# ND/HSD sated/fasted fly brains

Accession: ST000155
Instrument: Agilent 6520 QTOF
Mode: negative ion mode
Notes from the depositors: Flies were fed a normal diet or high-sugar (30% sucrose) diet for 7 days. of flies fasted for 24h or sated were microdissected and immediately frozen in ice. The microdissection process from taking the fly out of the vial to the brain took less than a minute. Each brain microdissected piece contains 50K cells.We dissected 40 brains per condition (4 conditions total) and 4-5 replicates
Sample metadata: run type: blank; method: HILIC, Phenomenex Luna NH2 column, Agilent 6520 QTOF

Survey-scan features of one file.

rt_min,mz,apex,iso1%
23.40,426.027,5.8e2,-
23.40,317.892,5.6e2,-
23.42,553.818,1.1e3,-
23.42,176.931,9.6e2,-
23.42,595.805,8.6e2,-
23.42,400.860,5.8e2,-
23.44,272.880,9.5e2,-
23.44,255.233,7.3e2,-
23.45,374.858,1.0e3,-
23.45,176.044,9.2e2,-
23.45,432.832,7.9e2,-
23.45,295.888,6.4e2,-
23.45,348.855,5.4e2,-
23.45,943.720,5.2e2,-
23.47,537.804,1.1e3,-
23.47,114.926,9.9e2,-
23.47,544.847,8.8e2,-
23.47,881.022,7.8e2,-
23.49,157.124,1.0e3,-
23.49,339.895,9.7e2,-
23.49,252.923,7.7e2,-
23.49,134.973,7.1e2,-
23.49,674.790,5.5e2,-
23.50,285.047,8.9e2,-
23.50,459.832,5.7e2,-
23.50,804.769,5.7e2,-
23.52,716.754,6.4e2,-
23.52,317.889,6.1e2,-
23.52,942.719,5.6e2,-
23.52,176.978,5.1e2,-
23.54,630.796,8.0e2,-
23.54,431.834,6.6e2,-
23.54,171.140,6.3e2,-
23.54,559.809,6.2e2,-
23.54,392.855,5.5e2,-
23.55,270.934,7.9e2,-
23.57,544.843,7.3e2,-
23.57,839.747,6.1e2,73
23.57,672.754,6.0e2,-
23.59,196.904,1.2e3,-
23.59,562.841,6.9e2,-
23.59,287.911,5.8e2,-
23.60,254.908,1.2e3,-
23.60,354.958,9.6e2,-
23.60,275.884,5.6e2,-
23.62,358.882,9.2e2,-
23.62,523.989,7.1e2,-
23.62,348.854,6.4e2,-
23.64,374.853,1.1e3,-
23.64,597.824,9.0e2,-
23.64,390.867,7.9e2,-
23.64,319.887,6.2e2,-
23.64,275.014,6.1e2,-
23.64,726.790,6.0e2,-
23.64,340.906,5.5e2,-
23.67,332.899,6.0e2,-
23.67,141.018,5.3e2,-
23.69,276.877,6.5e2,-
23.69,1062.019,5.4e2,-
23.70,338.983,1.0e3,-
23.70,640.784,1.0e3,-
23.70,212.914,9.7e2,-
23.70,491.797,5.9e2,-
23.70,372.971,5.4e2,-
23.72,761.767,8.7e2,-
23.72,742.756,5.8e2,-
23.72,492.800,5.6e2,-
23.72,382.903,5.2e2,-
23.74,379.908,1.2e3,-
23.74,176.932,1.1e3,-
23.74,786.759,6.8e2,-
23.74,452.820,5.9e2,-
23.74,648.811,5.5e2,-
23.74,717.760,5.4e2,-
23.75,561.824,7.6e2,-
23.75,313.902,6.5e2,-
23.75,356.992,6.2e2,-
23.75,582.815,5.1e2,-
23.77,314.896,1.0e3,-
23.77,553.815,9.2e2,-
23.77,254.955,8.0e2,-
23.77,595.794,7.8e2,-
23.77,778.773,5.3e2,-
23.79,94.981,7.8e2,-
23.79,212.918,7.5e2,-
23.79,702.797,6.2e2,-
23.80,621.826,1.1e3,-
23.80,177.038,6.5e2,-
23.80,603.814,6.2e2,-
23.80,285.096,5.9e2,-
23.82,432.827,6.6e2,-
23.82,295.890,6.3e2,-
23.82,521.845,6.3e2,50
23.82,366.881,5.4e2,-
23.84,701.798,8.2e2,-
23.84,198.999,5.5e2,-
23.85,595.805,8.9e2,-
23.85,275.880,7.7e2,-
23.85,158.928,6.1e2,-
23.85,736.768,5.7e2,-
